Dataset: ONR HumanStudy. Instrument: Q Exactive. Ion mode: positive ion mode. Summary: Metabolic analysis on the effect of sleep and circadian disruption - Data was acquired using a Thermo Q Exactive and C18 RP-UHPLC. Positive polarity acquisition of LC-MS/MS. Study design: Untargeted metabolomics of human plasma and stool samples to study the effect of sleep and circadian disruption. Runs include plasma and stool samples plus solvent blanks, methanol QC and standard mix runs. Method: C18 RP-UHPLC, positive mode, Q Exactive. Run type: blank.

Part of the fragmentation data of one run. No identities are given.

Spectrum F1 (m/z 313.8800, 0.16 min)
58.923 5
72.911 5
91.055 6
92.047 6
107.049 6
124.938 6
248.902 7
250.940 8
254.912 10
263.907 8
266.915 6
268.096 100
269.104 7
273.893 29
286.106 47
286.312 7
291.905 30

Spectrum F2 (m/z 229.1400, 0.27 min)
58.066 7
146.963 7
161.962 4
211.126 100
212.132 20
229.140 16

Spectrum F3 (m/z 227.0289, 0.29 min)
58.961 45
84.960 5
99.987 100
100.949 17
109.102 8
117.998 90
136.008 28
141.014 21
162.009 6
163.942 13
163.967 9
163.979 5
181.953 5
184.004 6
190.999 12
205.012 29
211.129 11
214.015 13

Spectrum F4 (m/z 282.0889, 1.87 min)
68.049 5
92.049 9
108.044 30
109.048 8
122.071 5
124.087 64
125.091 18
157.014 5
158.007 46
159.010 8
204.044 7
205.047 13
206.039 100
207.043 22
213.113 7
282.089 38

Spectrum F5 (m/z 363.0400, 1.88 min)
57.071 5
102.092 12
149.025 5
208.039 24
226.053 14
317.041 5
323.060 4
335.048 40
336.054 5
353.058 100
354.063 23
355.060 5
363.044 53

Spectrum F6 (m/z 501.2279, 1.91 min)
223.141 100
224.145 12
301.072 44
302.074 9

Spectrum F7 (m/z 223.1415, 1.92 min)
113.964 17
131.975 10
132.960 3
137.966 6
141.959 17
153.961 6
155.975 32
156.984 13
159.947 2
159.971 23
174.995 5
176.981 28
177.956 24
178.959 2
194.994 5
199.997 32
200.972 29
223.141 100

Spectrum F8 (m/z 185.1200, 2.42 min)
55.935 27
84.960 100
90.948 16
102.970 23
105.935 21
114.956 7
117.980 8
120.981 10
123.945 25
128.951 22
135.945 11
136.953 7
143.997 20
146.961 17
153.956 8
162.007 22
163.940 40
181.951 27

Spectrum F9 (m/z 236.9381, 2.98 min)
55.935 29
93.057 9
108.045 8
156.011 11
161.047 36
170.052 22
183.912 27
185.931 8
193.028 56
201.923 28
202.033 47
203.939 19
212.037 6
213.923 100
214.923 10
219.936 10
230.045 14
231.933 13

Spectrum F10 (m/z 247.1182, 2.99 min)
84.960 1
89.886 1
108.069 1
113.036 1
113.072 1
124.087 13
175.077 6
188.806 1
201.946 2
206.950 4
224.961 4
230.872 1
232.098 1
247.118 100

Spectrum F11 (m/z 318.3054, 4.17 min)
69.923 4
88.076 7
88.091 5
120.075 5
183.196 5
185.903 5
256.263 54
257.270 10
282.264 22
318.305 100

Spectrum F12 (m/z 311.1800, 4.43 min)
57.070 18
73.029 9
153.056 5
156.013 4
156.078 5
209.117 100
210.121 15
237.112 79
238.119 13
255.126 13
293.179 9

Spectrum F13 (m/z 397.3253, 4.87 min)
147.067 5
379.313 100
380.316 35
381.324 5
397.324 32

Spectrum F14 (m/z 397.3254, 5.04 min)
69.045 5
115.964 7
145.045 6
379.267 4
379.314 100
380.316 38
381.313 6
397.325 22

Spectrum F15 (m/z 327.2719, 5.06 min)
77.006 7
83.086 5
95.016 100
98.985 27
109.101 5
118.033 5
118.968 5
123.118 4
174.993 5
175.016 5
234.902 6
235.876 5
235.899 22
240.877 6
263.893 12
263.912 25
264.893 5
286.924 6

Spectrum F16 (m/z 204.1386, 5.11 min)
69.071 2
88.969 1
105.936 1
110.081 1
112.968 2
113.965 2
116.054 5
121.957 2
128.951 9
139.984 3
146.962 10
149.024 11
162.909 5
163.942 1
176.975 7
189.118 5
194.984 2
204.138 100

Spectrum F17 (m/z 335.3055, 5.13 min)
69.045 29
103.033 3
119.886 4
133.066 15
335.305 100

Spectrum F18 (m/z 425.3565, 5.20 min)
55.936 4
63.924 4
95.017 21
282.120 5
425.355 100

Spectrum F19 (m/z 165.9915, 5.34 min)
69.045 5
83.061 7
84.960 100
102.957 9
102.970 23
107.060 11
115.965 8
116.973 7
120.082 5
120.981 12
124.087 43
125.073 5
125.083 8
125.974 9
126.973 4
142.969 7
143.998 6
148.089 8

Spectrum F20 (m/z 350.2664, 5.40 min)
304.266 100
305.270 23

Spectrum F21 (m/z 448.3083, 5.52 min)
57.070 25
145.065 36
201.127 100
202.134 19
257.193 13
265.123 4
273.152 20
301.141 24
319.153 51
320.162 14
321.211 9
329.215 7
339.227 16
375.216 52
376.228 19

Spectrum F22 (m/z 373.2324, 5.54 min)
90.977 84
327.226 100
328.230 25
373.232 25

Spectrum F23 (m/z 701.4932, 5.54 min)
90.977 63
327.226 100
328.230 21
373.232 94
374.236 22

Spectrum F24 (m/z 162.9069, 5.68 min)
63.954 26
101.079 32
105.034 70
105.070 27
122.072 100
123.013 50
136.089 30
147.093 32

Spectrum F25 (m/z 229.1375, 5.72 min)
116.953 11
117.961 11
118.951 14
118.969 4
119.958 10
119.975 21
121.973 21
134.964 8
136.962 15
144.990 9
163.965 23
164.967 18
165.963 47
183.975 4
184.891 15
188.980 6
211.126 100
212.129 20

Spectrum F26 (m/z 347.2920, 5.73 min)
90.977 10
128.999 4
158.965 5
174.004 4
289.075 5
302.249 10
303.161 5
347.293 100

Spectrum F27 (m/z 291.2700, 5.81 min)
71.086 4
109.102 4
116.934 5
261.908 4
291.267 100

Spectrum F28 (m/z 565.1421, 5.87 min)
90.977 100
158.966 30
226.955 25
329.206 4
329.242 68
330.246 21
397.235 6
429.174 9

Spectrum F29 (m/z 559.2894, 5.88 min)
87.056 78
90.977 100
158.966 77
172.801 47
226.955 82
255.061 54
308.232 45
402.756 47

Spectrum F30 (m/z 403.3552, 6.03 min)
64.978 10
90.977 100
158.964 86
226.955 18
403.355 42

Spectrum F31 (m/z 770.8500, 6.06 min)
55.042 5
90.977 74
104.875 7
158.966 72
226.952 100
291.990 7
626.801 7
714.755 7

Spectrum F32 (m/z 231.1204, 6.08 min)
72.001 13
90.977 31
104.009 16
120.950 23
122.965 18
123.974 20
138.961 19
150.104 15
162.988 13
163.000 88
167.964 62
174.130 100
184.889 98
189.115 19
212.131 57
213.124 21

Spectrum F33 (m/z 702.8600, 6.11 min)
90.977 83
158.964 65
226.952 100
294.943 16
362.931 6

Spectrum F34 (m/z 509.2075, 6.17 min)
90.977 100
158.966 20
269.734 5
327.227 86
328.235 20
373.231 67
374.241 8
403.210 4
439.834 5
469.336 5

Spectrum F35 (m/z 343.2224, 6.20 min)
89.061 6
90.978 24
107.967 28
133.088 5
142.130 4
185.943 4
234.042 5
265.057 5
299.200 16
343.222 100

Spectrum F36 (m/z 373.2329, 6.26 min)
90.977 100
158.966 11
327.226 65
328.229 16
373.235 13

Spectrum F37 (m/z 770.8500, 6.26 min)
71.001 5
90.977 86
128.954 6
158.966 100
226.951 100
264.768 7
294.942 13
337.807 7
362.928 19
373.241 7
399.950 7
708.004 7

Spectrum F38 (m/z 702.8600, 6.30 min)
90.977 86
91.058 5
158.964 69
226.951 100
294.941 12
362.933 6

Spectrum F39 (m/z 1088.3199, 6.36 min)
73.048 10
91.057 100
167.057 17
225.045 10
237.079 66
238.083 16
239.098 12
239.122 9
285.010 24
286.011 9
299.059 60
300.065 10
355.076 45
356.074 14
359.034 33
360.033 27
361.026 11
935.109 9

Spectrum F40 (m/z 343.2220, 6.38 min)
58.937 3
89.060 4
90.977 20
104.103 3
107.968 20
299.199 8
343.222 100

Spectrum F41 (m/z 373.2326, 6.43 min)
90.977 100
158.965 6
327.226 73
328.231 18
373.237 15

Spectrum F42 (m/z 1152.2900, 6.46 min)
73.048 23
91.057 100
93.055 18
167.057 22
225.045 8
285.014 18
287.011 15
299.066 20
300.066 15
301.064 16
355.077 23
356.076 20
357.069 35
358.074 17
359.071 9
360.032 14
361.032 25
431.095 9

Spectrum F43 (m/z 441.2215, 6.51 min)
59.061 8
90.977 100
121.066 4
158.965 7
315.327 4
327.227 87
328.236 16
373.232 70
374.244 15

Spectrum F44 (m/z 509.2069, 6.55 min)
90.977 100
158.966 9
327.226 98
328.235 25
373.233 98
374.243 19

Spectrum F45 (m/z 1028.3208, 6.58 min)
181.071 6
237.079 100
238.080 31
239.080 18

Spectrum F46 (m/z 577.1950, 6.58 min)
77.023 5
84.098 5
90.977 95
158.965 7
327.226 100
328.235 26
373.233 97
374.243 22

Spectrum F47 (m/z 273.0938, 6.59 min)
50.939 1
58.914 1
62.983 1
150.105 4
160.047 1
203.146 1
233.077 3
273.094 100

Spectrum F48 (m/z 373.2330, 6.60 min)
90.977 100
327.226 82
328.236 20
373.236 15

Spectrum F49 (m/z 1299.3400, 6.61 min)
73.048 23
91.057 100
167.056 20
239.099 7
285.009 24
286.013 17
287.011 16
299.060 37
300.066 17
301.064 11
355.070 29
356.072 22
357.074 20
358.069 6
359.035 17
360.036 13
361.031 14
362.033 6

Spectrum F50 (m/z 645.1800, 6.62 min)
53.902 5
90.977 82
93.958 5
270.023 7
327.226 74
328.237 24
373.233 100
374.239 12
441.227 9
449.321 6

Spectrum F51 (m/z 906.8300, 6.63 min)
60.981 6
90.977 51
158.964 54
226.951 100
362.932 11
422.463 7

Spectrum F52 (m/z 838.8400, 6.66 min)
73.029 7
90.977 45
158.964 49
226.951 100
294.940 7
362.932 7
430.918 5
781.751 4

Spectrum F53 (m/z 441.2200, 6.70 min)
59.061 7
73.029 4
90.977 100
158.966 15
238.911 6
271.155 5
327.226 82
328.236 23
373.233 71
374.242 24

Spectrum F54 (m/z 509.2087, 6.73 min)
71.086 4
90.977 96
126.123 5
158.965 5
226.955 4
327.226 100
328.199 7
328.236 27
373.233 88
374.242 19
469.385 8
488.938 4

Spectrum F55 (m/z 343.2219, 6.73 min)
90.977 23
107.968 16
299.200 20
343.221 100

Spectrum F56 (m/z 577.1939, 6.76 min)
90.978 61
126.843 4
158.965 10
161.057 5
327.226 70
328.235 15
373.232 100
374.243 20
441.225 7
539.602 5

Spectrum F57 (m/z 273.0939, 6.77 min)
90.977 1
150.103 5
166.128 1
201.166 1
233.079 1
273.094 100

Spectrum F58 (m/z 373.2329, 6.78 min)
90.977 100
327.226 93
328.229 19
373.237 19

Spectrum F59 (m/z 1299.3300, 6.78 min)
73.048 16
91.057 100
93.055 10
167.057 15
204.945 10
285.013 27
287.011 16
299.065 38
300.065 13
301.063 9
355.078 45
356.074 25
357.072 29
359.035 30
360.033 16
361.030 15
371.111 9
611.510 9

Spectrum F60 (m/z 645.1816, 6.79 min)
90.977 62
133.924 5
146.944 5
182.162 5
209.013 5
226.954 6
292.905 5
327.226 62
328.233 7
373.233 100
374.243 21
441.228 8
